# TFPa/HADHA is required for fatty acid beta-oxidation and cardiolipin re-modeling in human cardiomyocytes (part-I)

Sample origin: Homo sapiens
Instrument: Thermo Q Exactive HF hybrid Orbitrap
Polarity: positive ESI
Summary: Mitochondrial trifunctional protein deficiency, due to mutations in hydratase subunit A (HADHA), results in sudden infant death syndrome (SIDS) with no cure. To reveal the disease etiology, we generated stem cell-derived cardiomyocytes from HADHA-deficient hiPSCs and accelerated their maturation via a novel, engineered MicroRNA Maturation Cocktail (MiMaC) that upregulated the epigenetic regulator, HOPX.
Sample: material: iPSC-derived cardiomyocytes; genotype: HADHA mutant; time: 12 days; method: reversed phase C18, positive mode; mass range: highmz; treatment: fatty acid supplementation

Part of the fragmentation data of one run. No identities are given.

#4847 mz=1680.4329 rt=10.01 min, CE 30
30-100%: 851.711, 878.723, 852.710, 877.728, 304.227. 10-30%: 711.031, 236.540, 782.502, 875.252, 102.064, 570.504, 229.581, 333.181, 166.097.

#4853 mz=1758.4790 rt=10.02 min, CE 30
30-100%: 904.743, 903.740, 877.727, 878.730. 10-30%: 304.217. 0-10%: 623.504, 95.086, 81.070, 621.488, 602.521, 624.500, 100.523, 601.521, 599.504.

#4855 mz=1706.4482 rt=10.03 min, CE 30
30-100%: 877.724, 878.734, 851.711, 852.709, 304.203. 10-30%: 904.747, 903.734. 0-10%: 710.977, 1341.959, 967.387, 1099.296, 86.426, 496.381, 639.991.

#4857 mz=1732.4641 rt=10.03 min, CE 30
30-100%: 877.725, 878.730, 904.747, 903.739. 10-30%: 851.714, 852.717. 0-10%: 304.192, 304.230, 597.488, 623.498, 81.070, 598.486, 575.502, 621.480.

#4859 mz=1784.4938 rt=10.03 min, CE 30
30-100%: 903.743, 904.744. 10-30%: 304.215. 0-10%: 930.759, 95.086, 623.496, 621.486, 904.552, 714.147, 903.562, 81.070, 1559.376, 262.177, 1209.215.

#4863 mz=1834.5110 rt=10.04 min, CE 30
30-100%: 954.758, 953.753, 980.763, 903.734, 304.201, 904.738. 10-30%: 979.768. 0-10%: 877.720, 539.525, 456.837, 77.793, 333.264, 106.080, 179.291.

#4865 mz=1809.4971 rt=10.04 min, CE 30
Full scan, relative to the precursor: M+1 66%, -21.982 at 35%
30-100%: 953.765, 954.758, 927.732, 928.739, 903.735, 304.227. 10-30%: 904.740, 878.719, 877.722, 393.166, 189.918, 313.136, 111.367, 515.885.

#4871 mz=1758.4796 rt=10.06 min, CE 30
30-100%: 904.740, 903.740, 877.723, 878.727, 304.201. 10-30%: 714.003. 0-10%: 929.754, 601.519, 623.495, 1565.061, 1579.398, 187.508, 109.101, 74.150.

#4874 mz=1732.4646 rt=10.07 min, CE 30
30-100%: 878.724, 877.725, 904.747, 903.736, 304.220, 851.707, 852.711. 10-30%: 491.059, 710.962. 0-10%: 804.005, 474.847, 691.817, 97.514, 71.378.

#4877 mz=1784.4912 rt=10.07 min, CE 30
30-100%: 903.741, 929.754. 10-30%: 877.721, 304.225, 928.740. 0-10%: 292.193, 329.746, 325.959, 551.391, 76.782, 268.522.

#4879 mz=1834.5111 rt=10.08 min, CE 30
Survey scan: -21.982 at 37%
30-100%: 954.761, 953.755, 980.773, 903.741, 979.760, 304.213, 928.740, 904.739. 10-30%: 927.732, 929.749, 930.741, 878.723, 877.713. 0-10%: 1568.257.

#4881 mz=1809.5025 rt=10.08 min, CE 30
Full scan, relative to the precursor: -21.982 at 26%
30-100%: 929.758, 903.740, 304.222, 954.757, 928.732. 10-30%: 927.749, 953.747, 714.050, 955.748. 0-10%: 878.729, 714.220, 422.873, 100.704, 357.426.

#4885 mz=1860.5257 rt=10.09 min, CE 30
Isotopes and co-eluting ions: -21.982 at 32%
30-100%: 979.773, 980.777, 953.746, 954.751, 304.206, 930.758, 929.743, 904.742. 10-30%: 903.736, 1006.775, 1368.968, 337.347, 133.795, 1800.830.

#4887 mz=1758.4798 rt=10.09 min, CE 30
30-100%: 904.745, 903.736, 877.722, 878.729, 304.198, 930.748. 10-30%: 929.751, 95.086, 1737.268. 0-10%: 111.558, 134.196, 89.445.

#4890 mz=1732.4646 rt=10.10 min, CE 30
30-100%: 878.725, 877.720, 904.739, 903.734, 304.223. 10-30%: 852.716, 851.698, 930.752, 929.744. 0-10%: 711.052, 1166.488, 1235.762, 1498.137, 282.549.

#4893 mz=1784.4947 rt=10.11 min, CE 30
30-100%: 904.743, 903.740, 930.759, 929.753, 877.723, 304.213, 878.734. 10-30%: 714.050. 0-10%: 599.502, 621.487, 81.070, 458.144, 615.643, 248.418.

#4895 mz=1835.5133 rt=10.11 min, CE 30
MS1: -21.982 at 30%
30-100%: 954.759, 953.758, 980.771, 904.739, 927.734, 928.741. 10-30%: 979.759, 929.741, 304.224, 903.741, 930.746, 304.190. 0-10%: 647.497, 1143.364.

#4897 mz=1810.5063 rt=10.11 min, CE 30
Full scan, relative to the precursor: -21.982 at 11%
30-100%: 929.756, 903.741. 10-30%: 954.765, 304.220, 928.743. 0-10%: 955.768, 647.497, 927.736, 878.720, 95.086, 711.011, 980.769, 812.864, 189.911.

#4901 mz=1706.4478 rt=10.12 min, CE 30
30-100%: 878.730, 877.723, 903.734, 851.706, 904.736, 852.706, 304.195. 10-30%: 826.687, 634.576, 711.781, 739.142, 353.501, 825.688, 524.346.

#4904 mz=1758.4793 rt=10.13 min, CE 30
30-100%: 904.744, 903.741, 878.734, 877.728, 930.759, 929.752, 851.709, 304.191. 10-30%: 304.235, 852.700. 0-10%: 95.086, 287.170, 233.984, 486.686.

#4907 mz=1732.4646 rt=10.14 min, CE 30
30-100%: 903.742, 904.745, 878.730, 877.717, 852.706, 851.718, 304.213. 10-30%: 929.751, 930.777. 0-10%: 139.161, 493.374, 573.487, 128.848, 105.958.

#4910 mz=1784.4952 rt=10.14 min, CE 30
30-100%: 903.740, 904.747, 930.760, 929.756, 877.720, 878.720. 10-30%: 304.198. 0-10%: 93.070, 81.070, 955.756, 335.596, 193.665, 224.977, 95.085.

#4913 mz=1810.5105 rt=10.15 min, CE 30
30-100%: 930.760, 929.758, 903.743, 904.747, 304.220. 0-10%: 81.070, 92.038, 93.116, 145.038, 123.115, 186.269, 285.805, 72.399.

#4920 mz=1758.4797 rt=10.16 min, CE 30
30-100%: 930.758, 929.757, 904.738, 903.744, 304.219, 877.725, 852.718. 10-30%: 878.734, 851.712, 714.032. 0-10%: 81.070, 221.939, 171.410, 146.479.

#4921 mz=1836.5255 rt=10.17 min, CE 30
30-100%: 929.758, 930.760. 10-30%: 955.776, 956.768, 304.212. 0-10%: 903.741, 904.746, 81.070, 1611.622, 1136.724, 724.783, 1710.122, 491.194, 325.573.

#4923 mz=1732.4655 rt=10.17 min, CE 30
30-100%: 903.741, 904.741, 877.723, 878.725, 852.704, 851.706, 304.196. 10-30%: 930.754, 929.755, 398.895. 0-10%: 86.991, 102.122, 124.007, 84.116.

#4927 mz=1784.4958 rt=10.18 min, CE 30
30-100%: 930.760, 929.759, 904.740, 877.724, 903.748, 304.207, 878.730. 10-30%: 956.772, 955.769, 714.178, 81.070. 0-10%: 95.086, 494.543, 851.719.

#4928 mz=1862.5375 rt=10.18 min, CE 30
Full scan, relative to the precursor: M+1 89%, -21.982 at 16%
30-100%: 955.772, 929.762. 10-30%: 304.220, 930.771, 954.759. 0-10%: 304.184, 659.476, 1495.855, 104.492, 293.786, 94.551, 95.086, 180.554, 337.162.

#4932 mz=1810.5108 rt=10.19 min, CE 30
30-100%: 929.760, 930.762, 903.741, 904.740, 955.766, 956.773. 10-30%: 877.720, 304.223. 0-10%: 878.722, 711.050, 650.999, 81.070, 1279.728, 109.101.

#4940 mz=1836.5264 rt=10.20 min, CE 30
30-100%: 929.758, 930.760, 956.774, 955.770, 904.746. 10-30%: 903.743. 0-10%: 81.070, 304.188, 304.229, 673.516, 647.500, 95.085, 954.760, 93.070.

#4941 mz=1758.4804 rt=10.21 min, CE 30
30-100%: 904.745, 903.741, 878.727, 877.725. 10-30%: 930.755, 304.194. 0-10%: 81.070, 621.479, 903.559, 119.912, 368.893, 252.987, 135.151, 409.952.

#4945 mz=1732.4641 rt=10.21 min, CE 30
30-100%: 877.726, 878.730. 10-30%: 304.227. 0-10%: 711.009, 468.351, 573.488, 877.561, 980.894, 943.228, 219.447, 254.653, 102.609, 159.959, 74.294.

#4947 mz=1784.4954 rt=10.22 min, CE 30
30-100%: 904.744, 903.741, 929.757, 930.761, 878.729, 877.728. 0-10%: 304.203, 599.504, 647.501, 621.483, 81.070, 95.086, 714.200, 903.914.

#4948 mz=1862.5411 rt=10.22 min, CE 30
30-100%: 955.772, 956.773, 929.753, 930.758, 304.214. 0-10%: 462.059, 130.572, 82.220, 187.285, 110.471, 161.391.

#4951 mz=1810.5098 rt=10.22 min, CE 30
30-100%: 930.760, 929.757, 904.744, 903.741. 10-30%: 955.771, 956.770, 647.496, 877.717, 878.724, 304.219. 0-10%: 95.086, 648.506, 81.070, 83.086.

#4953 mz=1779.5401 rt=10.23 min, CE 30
30-100%: 304.213, 577.519, 95.086, 83.086, 599.507. 10-30%: 121.102, 339.289, 422.431, 123.117, 109.102, 185.385, 82.834, 335.556, 727.724.

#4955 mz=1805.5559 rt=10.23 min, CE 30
30-100%: 304.201, 577.520, 81.070, 626.525, 625.514, 710.912, 95.085, 83.086. 10-30%: 578.512, 603.534, 191.271, 304.238, 1066.484, 109.101.

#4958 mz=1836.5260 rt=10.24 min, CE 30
30-100%: 930.761, 929.758, 956.779, 955.769, 903.742. 10-30%: 904.744, 304.210, 647.497. 0-10%: 625.522, 95.086, 648.504, 673.520, 599.502, 103.414.

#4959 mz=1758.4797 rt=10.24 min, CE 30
30-100%: 903.740, 904.745, 877.726, 878.728. 10-30%: 621.481. 0-10%: 304.226, 304.191, 622.478, 710.967, 599.502, 95.086, 71.086, 1749.245, 327.228.

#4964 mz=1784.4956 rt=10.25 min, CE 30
30-100%: 903.741, 904.745. 10-30%: 930.761, 929.758, 877.723, 878.729. 0-10%: 647.503, 599.501, 621.482, 95.085, 304.226, 81.070, 577.517, 625.517.

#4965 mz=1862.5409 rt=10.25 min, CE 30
30-100%: 956.777, 955.771, 929.756, 930.759. 10-30%: 304.226. 0-10%: 304.183, 981.780, 982.774, 713.971, 1560.067, 647.500, 553.863, 960.415, 455.400.

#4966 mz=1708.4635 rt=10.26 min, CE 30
30-100%: 903.743, 904.744, 930.760, 929.757. 10-30%: 827.709, 304.193. 0-10%: 828.715, 647.495, 304.234, 712.224, 599.504, 853.731, 1538.466, 903.564.

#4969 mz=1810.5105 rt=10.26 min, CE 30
30-100%: 930.759, 929.758, 903.741, 904.744. 0-10%: 647.501, 956.762, 648.500, 95.085, 304.225, 81.070, 955.770, 599.494, 878.725, 930.547.

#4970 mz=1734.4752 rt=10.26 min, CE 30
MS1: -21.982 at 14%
30-100%: 929.757, 903.744. 10-30%: 827.710, 955.764, 304.198. 0-10%: 853.725, 878.719, 877.721, 647.500, 304.239, 713.948, 625.517, 1334.039, 103.303.

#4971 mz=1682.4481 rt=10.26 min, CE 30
30-100%: 903.743, 904.742, 878.725, 877.723. 10-30%: 304.219, 711.008. 0-10%: 801.687, 414.656, 119.195, 267.273, 1218.069, 500.900, 234.580, 106.995.

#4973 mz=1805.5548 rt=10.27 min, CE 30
30-100%: 577.516, 304.223, 603.531. 10-30%: 711.874, 240.622, 357.701, 95.086, 1536.616, 203.181, 167.779, 77.611, 169.174, 135.214.

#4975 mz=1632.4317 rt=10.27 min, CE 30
30-100%: 827.709, 828.712, 304.200. 10-30%: 149.246, 408.402, 199.683, 324.261, 339.136, 942.481, 80.822, 263.642, 176.711.

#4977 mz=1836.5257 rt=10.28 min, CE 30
30-100%: 929.757, 930.760. 10-30%: 956.770, 955.771, 904.750, 903.746, 647.502, 304.197. 0-10%: 625.513, 648.505, 81.070, 304.236, 95.086, 930.548.

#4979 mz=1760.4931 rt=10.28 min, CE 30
30-100%: 930.763, 929.758, 956.780, 955.775. 10-30%: 853.731, 854.721, 647.496, 304.225, 903.740. 0-10%: 828.712, 713.920, 304.183, 625.517, 904.738.

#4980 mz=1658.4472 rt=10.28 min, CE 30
30-100%: 854.729, 853.732, 827.705, 828.708, 304.188, 304.229. 10-30%: 713.443, 325.718, 633.852, 335.888, 1016.922, 854.570, 1530.984, 78.911.

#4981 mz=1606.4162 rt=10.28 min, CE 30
30-100%: 827.705, 828.708, 304.210, 801.689. 10-30%: 802.696, 271.175, 1480.492, 80.358, 264.440, 115.657.

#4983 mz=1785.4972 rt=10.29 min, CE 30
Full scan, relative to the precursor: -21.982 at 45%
30-100%: 904.746, 903.741. 10-30%: 304.223, 878.723, 930.752, 877.723, 929.752. 0-10%: 304.185, 647.503, 599.497, 1600.194, 622.492, 621.480, 712.043.

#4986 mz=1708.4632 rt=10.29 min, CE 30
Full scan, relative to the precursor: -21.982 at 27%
30-100%: 904.743, 903.739, 930.762, 929.751. 10-30%: 827.702, 304.195, 828.705. 0-10%: 878.722, 599.498, 714.199, 81.070, 621.482, 800.390, 95.085.

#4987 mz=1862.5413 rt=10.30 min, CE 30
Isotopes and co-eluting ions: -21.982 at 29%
30-100%: 956.770, 955.765, 929.752, 930.762, 304.206, 982.786. 10-30%: 981.795. 0-10%: 1133.341, 711.047, 81.070, 218.528, 146.015, 969.164, 404.210.

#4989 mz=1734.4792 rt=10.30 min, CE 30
30-100%: 930.759, 929.756, 904.744, 903.740. 10-30%: 827.714, 828.711, 647.501, 304.219, 853.719, 854.727. 0-10%: 95.086, 956.772, 81.070, 648.508.

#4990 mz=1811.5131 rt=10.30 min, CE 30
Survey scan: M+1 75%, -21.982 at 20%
30-100%: 930.760, 929.755, 904.746, 903.742. 10-30%: 304.217. 0-10%: 234.195, 456.701, 156.954, 159.534, 442.013, 95.085, 93.303, 74.366.

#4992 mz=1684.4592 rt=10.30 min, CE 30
30-100%: 853.726, 879.738. 10-30%: 304.203, 827.710. 0-10%: 904.736, 713.912, 571.476, 549.489, 95.086, 437.060, 388.894, 94.854, 100.706, 542.652.

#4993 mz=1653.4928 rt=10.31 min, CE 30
30-100%: 304.208, 549.487. 10-30%: 713.640, 1253.581, 145.050, 83.491, 131.009, 415.953, 76.411.

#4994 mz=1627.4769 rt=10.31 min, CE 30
30-100%: 304.205. 10-30%: 711.049, 771.122, 118.151, 82.688, 162.674, 383.236, 152.701, 468.765, 71.259.

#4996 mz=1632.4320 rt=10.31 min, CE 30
30-100%: 827.708, 828.713, 304.217. 10-30%: 854.723, 853.725. 0-10%: 713.959, 307.113, 78.206, 95.994, 324.930, 86.926, 87.473.

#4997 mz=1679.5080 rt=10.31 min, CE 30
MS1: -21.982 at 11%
30-100%: 549.488, 304.215, 575.501, 95.086, 550.491. 10-30%: 577.523, 603.537, 109.102, 81.070, 578.530, 576.509, 79.209, 129.778, 83.085.

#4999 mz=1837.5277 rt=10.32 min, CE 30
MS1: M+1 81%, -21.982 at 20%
30-100%: 930.761, 929.758. 10-30%: 955.760, 304.193, 304.235, 956.767. 0-10%: 904.738, 903.731, 298.040, 714.105, 173.600, 1701.042, 1761.845, 331.833.

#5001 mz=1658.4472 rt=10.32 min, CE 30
30-100%: 854.728, 853.725, 827.710, 828.714. 0-10%: 571.470, 95.086, 304.191, 549.488, 714.081, 599.499, 572.472, 83.085, 81.070, 71.086.

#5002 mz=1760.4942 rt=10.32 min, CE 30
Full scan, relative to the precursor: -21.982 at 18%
30-100%: 930.761, 929.756. 10-30%: 956.775, 853.725, 955.778, 854.729, 903.753, 904.747. 0-10%: 647.497, 880.741, 625.509, 95.086, 304.231, 103.414.

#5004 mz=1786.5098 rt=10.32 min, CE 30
30-100%: 956.775, 955.772, 930.760, 929.755, 879.742. 10-30%: 880.737, 982.791, 854.725, 981.782, 304.226, 853.721. 0-10%: 95.085, 81.070, 79.054.

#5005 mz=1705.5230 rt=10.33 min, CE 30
30-100%: 575.501, 576.506, 577.517, 304.217, 578.522, 549.486, 95.085, 601.513, 604.529. 10-30%: 550.487, 603.538, 81.070, 109.101, 1273.407.

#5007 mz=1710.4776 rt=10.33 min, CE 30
30-100%: 880.744, 879.741, 853.724, 854.728. 10-30%: 597.490, 95.085. 0-10%: 575.503, 304.224, 81.070, 906.751, 598.489, 905.753, 121.101, 109.101.

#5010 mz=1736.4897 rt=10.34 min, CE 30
30-100%: 879.741. 10-30%: 905.757, 853.724. 0-10%: 930.751, 904.735, 623.499, 597.478, 81.070, 575.502, 304.225, 95.085, 601.517, 931.760, 903.736.

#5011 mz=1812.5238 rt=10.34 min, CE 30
30-100%: 956.776, 955.774, 981.783, 982.780, 930.759, 879.740, 880.738, 304.227. 10-30%: 929.756, 714.023, 854.725, 870.363, 853.731, 906.753.

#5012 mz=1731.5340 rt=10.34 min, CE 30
30-100%: 575.507, 601.522, 577.518. 10-30%: 603.532, 304.230, 81.070, 95.085, 710.958, 549.479, 121.101, 135.117, 109.102, 300.117, 375.533.

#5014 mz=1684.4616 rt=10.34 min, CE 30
30-100%: 854.729, 853.725, 879.741, 880.743. 10-30%: 827.708, 828.712. 0-10%: 597.486, 575.501, 95.085, 304.212, 81.070, 598.489, 571.469, 94.854.

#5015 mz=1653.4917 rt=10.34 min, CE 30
30-100%: 304.201, 549.483, 551.506, 550.494. 10-30%: 711.039, 908.301, 120.672, 348.053, 523.471.

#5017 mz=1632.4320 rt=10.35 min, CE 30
30-100%: 304.225, 828.709. 10-30%: 713.651, 992.943, 371.594, 131.924, 388.694, 99.025, 104.433, 140.443, 72.627, 114.016.

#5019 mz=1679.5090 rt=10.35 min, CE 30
30-100%: 575.506, 549.491, 577.517, 81.070, 576.507, 551.503, 95.085, 578.520, 550.490. 10-30%: 109.102, 83.085, 304.193, 552.506, 121.101.

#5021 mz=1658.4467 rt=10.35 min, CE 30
30-100%: 854.729, 853.724, 827.711, 828.708, 304.207. 0-10%: 597.480, 1425.290, 571.463, 824.816, 189.000, 75.846, 169.140, 184.999, 78.617.

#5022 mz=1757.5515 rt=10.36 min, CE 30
30-100%: 601.519, 603.532, 575.503, 577.519. 10-30%: 95.086, 81.070, 304.218, 83.086. 0-10%: 265.254, 121.101, 109.101, 123.117, 97.101, 135.116.

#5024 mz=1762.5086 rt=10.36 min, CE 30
30-100%: 905.756, 906.759, 879.742, 880.744. 10-30%: 95.085, 623.499, 81.070. 0-10%: 624.504, 601.517, 121.101, 83.085, 304.228, 625.515, 97.101.

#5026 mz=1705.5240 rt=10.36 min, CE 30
30-100%: 575.503, 577.520, 576.508, 95.086, 81.070, 601.519, 578.520. 10-30%: 109.101, 83.086, 551.504, 602.518, 549.489, 304.216, 85.101.

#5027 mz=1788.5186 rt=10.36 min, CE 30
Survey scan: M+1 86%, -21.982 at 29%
30-100%: 905.756. 10-30%: 930.758, 931.763. 0-10%: 304.214, 929.753, 623.496, 956.769, 879.730, 81.070, 100.635, 880.735, 625.521, 957.779, 601.512.

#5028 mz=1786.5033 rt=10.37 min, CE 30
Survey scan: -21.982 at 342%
30-100%: 929.755, 955.772, 879.741. 10-30%: 304.219, 903.733, 853.727. 0-10%: 905.759, 81.070, 714.114, 647.501, 623.500, 602.522, 981.779, 601.512.

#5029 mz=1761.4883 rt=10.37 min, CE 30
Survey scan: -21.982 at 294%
30-100%: 930.761, 929.751, 904.744, 903.736, 880.735. 10-30%: 304.195, 304.231, 879.735, 603.532, 604.542, 95.086, 634.844. 0-10%: 1042.182, 82.136.

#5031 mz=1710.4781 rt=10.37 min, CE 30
30-100%: 879.741, 880.744, 854.728, 853.725. 10-30%: 597.482. 0-10%: 906.762, 81.070, 95.086, 905.756, 575.500, 598.487, 109.101, 83.086, 577.516.

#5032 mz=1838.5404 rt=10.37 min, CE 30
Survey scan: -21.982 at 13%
30-100%: 982.787, 981.786, 955.777, 956.774, 905.752, 304.224. 10-30%: 880.738, 1008.799, 906.762, 328.204, 127.654, 1055.342, 885.660, 327.596.

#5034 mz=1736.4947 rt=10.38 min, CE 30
30-100%: 879.741, 880.744, 906.760, 905.756. 10-30%: 853.726, 854.730. 0-10%: 623.502, 597.485, 95.086, 81.070, 575.504, 601.519, 624.503, 598.487.

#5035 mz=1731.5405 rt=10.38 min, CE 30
30-100%: 601.519, 575.502, 577.518, 602.523, 576.506, 95.086, 81.070, 603.535, 578.522. 10-30%: 109.101, 83.086, 604.537, 304.220, 97.101.

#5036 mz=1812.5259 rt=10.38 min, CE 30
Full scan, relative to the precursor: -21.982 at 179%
30-100%: 956.776, 955.768, 304.205, 929.759, 879.734, 930.753, 982.788, 880.741. 10-30%: 981.782, 905.752, 906.758, 714.122. 0-10%: 719.008, 466.044.

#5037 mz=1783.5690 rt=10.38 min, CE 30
30-100%: 601.519, 602.519, 603.534, 81.070. 10-30%: 95.086, 304.192, 604.536. 0-10%: 109.101, 83.086, 121.101, 79.054, 123.117, 139.474, 1485.350.

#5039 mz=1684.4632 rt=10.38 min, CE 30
30-100%: 854.728, 853.725, 880.743, 879.743. 10-30%: 827.708, 828.705, 304.199. 0-10%: 597.488, 304.236, 95.085, 713.928, 598.477, 575.501, 71.085.

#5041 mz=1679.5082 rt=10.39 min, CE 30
30-100%: 575.507, 549.488, 304.194. 10-30%: 577.516, 578.520, 551.506, 576.503, 95.086, 109.101, 711.029, 550.491, 740.847, 638.983, 278.198.

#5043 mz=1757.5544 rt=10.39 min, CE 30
30-100%: 601.519, 602.524, 603.535, 81.070, 575.502, 95.086. 10-30%: 577.518, 604.537, 576.502, 83.086, 109.101, 121.101, 578.520, 97.101.

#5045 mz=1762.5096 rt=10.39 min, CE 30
30-100%: 906.760, 905.756, 879.741, 880.743. 10-30%: 623.502. 0-10%: 95.086, 624.503, 601.516, 81.070, 597.484, 83.086, 625.514, 109.101, 602.519.
